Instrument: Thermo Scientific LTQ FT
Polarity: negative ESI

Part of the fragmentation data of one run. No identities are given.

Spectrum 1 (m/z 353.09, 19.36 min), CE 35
179.05 4
190.97 100
191.99 7

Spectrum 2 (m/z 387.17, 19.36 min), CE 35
160.95 2
163.00 100
164.06 11
207.11 2
224.98 6
341.06 2
347.94 3
369.08 27
370.13 4

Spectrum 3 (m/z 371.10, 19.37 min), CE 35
162.94 11
324.97 100
326.11 2
326.90 2

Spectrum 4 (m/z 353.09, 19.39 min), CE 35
179.06 4
190.93 100
191.95 7

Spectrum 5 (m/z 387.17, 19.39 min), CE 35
118.94 3
142.96 3
162.99 100
164.13 11
207.06 3
225.04 3
319.11 2
348.15 3
369.20 28
370.09 5

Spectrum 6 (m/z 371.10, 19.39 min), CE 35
162.90 12
189.04 3
190.09 3
208.94 2
286.75 3
324.96 100
326.18 6

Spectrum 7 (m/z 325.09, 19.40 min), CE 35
119.00 5
162.92 100
164.03 3

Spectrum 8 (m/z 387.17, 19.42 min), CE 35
113.04 2
119.05 2
163.07 100
164.10 12
206.93 3
225.05 4
369.09 26
370.12 5

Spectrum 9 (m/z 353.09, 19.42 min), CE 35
179.04 5
191.00 100
192.00 6

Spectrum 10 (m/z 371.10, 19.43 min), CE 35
162.98 13
190.07 8
209.04 3
235.81 4
286.95 8
303.83 2
324.96 100
325.94 4
326.72 7
327.75 3
335.13 3

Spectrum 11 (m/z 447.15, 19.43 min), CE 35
387.09 10
401.00 100
402.01 18
409.09 5

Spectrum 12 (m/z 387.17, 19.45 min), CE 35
163.04 100
164.19 7
207.12 5
225.14 3
369.11 26
370.28 6

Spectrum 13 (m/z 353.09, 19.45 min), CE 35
178.96 4
191.02 100
192.05 7

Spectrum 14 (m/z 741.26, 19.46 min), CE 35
351.17 2
352.91 100
375.10 4
387.07 53
391.02 3
415.11 3
694.92 4

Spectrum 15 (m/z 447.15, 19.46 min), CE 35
387.16 8
401.02 100
402.01 19
409.04 5

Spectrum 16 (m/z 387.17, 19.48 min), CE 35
142.97 2
160.99 2
163.00 100
164.09 9
207.04 4
225.25 2
369.02 31
370.15 6

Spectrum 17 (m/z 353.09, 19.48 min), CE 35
179.02 4
190.99 100
191.97 7

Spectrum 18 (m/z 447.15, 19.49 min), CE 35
387.24 8
388.28 2
401.08 100
402.10 17
409.11 5

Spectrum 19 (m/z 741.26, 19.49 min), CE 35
352.95 100
375.02 2
387.04 53
391.01 3
694.01 2
694.87 3

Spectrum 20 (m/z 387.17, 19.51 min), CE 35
163.02 100
164.09 11
206.91 3
224.94 2
369.11 24
370.16 5

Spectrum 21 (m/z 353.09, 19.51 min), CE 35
179.02 4
190.96 100
192.04 7

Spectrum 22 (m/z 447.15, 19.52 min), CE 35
387.16 8
401.07 100
402.09 13
409.09 4

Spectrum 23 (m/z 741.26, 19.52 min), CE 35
352.96 100
375.00 3
387.15 53
391.07 2
694.65 3

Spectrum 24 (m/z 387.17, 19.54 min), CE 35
119.01 2
143.00 2
160.91 2
163.01 100
164.11 12
207.18 2
225.04 4
369.11 33
370.26 6

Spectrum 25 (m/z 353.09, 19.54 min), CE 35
178.97 5
190.95 100
192.02 7

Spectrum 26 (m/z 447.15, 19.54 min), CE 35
387.11 5
401.04 100
402.02 18
409.13 3

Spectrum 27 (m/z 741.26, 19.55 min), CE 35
351.05 2
352.94 100
375.12 4
387.08 45
390.87 3
693.37 2
694.53 3

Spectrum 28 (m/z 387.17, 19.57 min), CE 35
161.12 2
163.04 100
164.03 14
206.99 4
225.10 3
369.11 29
370.22 6

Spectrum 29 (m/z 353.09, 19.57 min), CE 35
179.04 5
191.00 100
192.01 7

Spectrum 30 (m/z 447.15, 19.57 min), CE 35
387.17 5
401.01 100
402.00 16
409.11 3

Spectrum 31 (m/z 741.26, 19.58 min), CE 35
352.96 100
375.09 6
387.12 48
391.13 3
693.97 2
694.90 3

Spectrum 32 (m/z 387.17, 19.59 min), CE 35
160.93 2
163.00 100
164.08 11
206.92 4
208.92 3
225.06 3
369.03 24
370.11 8

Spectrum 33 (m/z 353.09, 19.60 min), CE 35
179.07 4
191.01 100
191.96 7

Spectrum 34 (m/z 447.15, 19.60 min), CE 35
387.13 3
401.00 100
402.01 14
409.01 2

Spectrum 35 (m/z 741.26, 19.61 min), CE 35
352.96 100
354.16 3
358.92 5
375.00 10
387.12 66
391.00 6
694.95 5
695.97 2
697.86 2

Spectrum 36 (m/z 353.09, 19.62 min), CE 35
178.99 4
191.03 100
192.08 8

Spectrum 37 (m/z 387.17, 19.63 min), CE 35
119.00 3
142.90 2
163.10 100
164.18 9
206.96 6
225.14 2
369.12 20
370.20 6

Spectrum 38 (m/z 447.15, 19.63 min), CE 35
387.12 3
401.04 100
402.04 19
409.18 2

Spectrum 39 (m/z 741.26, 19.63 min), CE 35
352.94 100
359.03 3
375.09 7
376.08 3
387.17 70
390.95 8
520.73 3
550.10 4
693.78 6
694.75 10

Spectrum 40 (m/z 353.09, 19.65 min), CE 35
179.03 4
190.92 100
191.99 7

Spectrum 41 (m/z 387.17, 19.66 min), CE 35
112.95 2
142.95 2
162.98 100
164.10 13
207.06 9
225.11 4
344.01 3
369.07 23
370.08 5

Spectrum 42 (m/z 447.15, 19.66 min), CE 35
387.16 4
400.96 100
402.11 18

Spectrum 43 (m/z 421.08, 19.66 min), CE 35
375.04 100
375.99 9

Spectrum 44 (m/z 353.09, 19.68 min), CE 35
178.99 4
190.92 100
191.99 8

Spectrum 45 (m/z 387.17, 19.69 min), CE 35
161.05 3
163.01 100
164.11 11
179.00 3
207.10 10
209.13 2
224.31 2
225.16 3
369.19 27
370.26 3

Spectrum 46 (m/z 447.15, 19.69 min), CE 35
387.17 6
401.03 100
402.05 18
409.07 3

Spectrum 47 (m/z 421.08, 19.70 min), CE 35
375.04 100
375.99 13

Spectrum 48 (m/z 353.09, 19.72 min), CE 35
178.94 4
190.96 100
191.96 6

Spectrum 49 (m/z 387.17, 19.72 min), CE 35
119.00 2
143.00 2
162.99 100
164.06 13
206.90 9
209.05 2
341.15 2
347.89 2
369.13 24
370.14 4

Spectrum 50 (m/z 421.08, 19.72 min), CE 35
375.05 100
376.14 8

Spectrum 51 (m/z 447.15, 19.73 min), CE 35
387.18 13
388.20 2
401.08 100
402.02 23
409.11 8
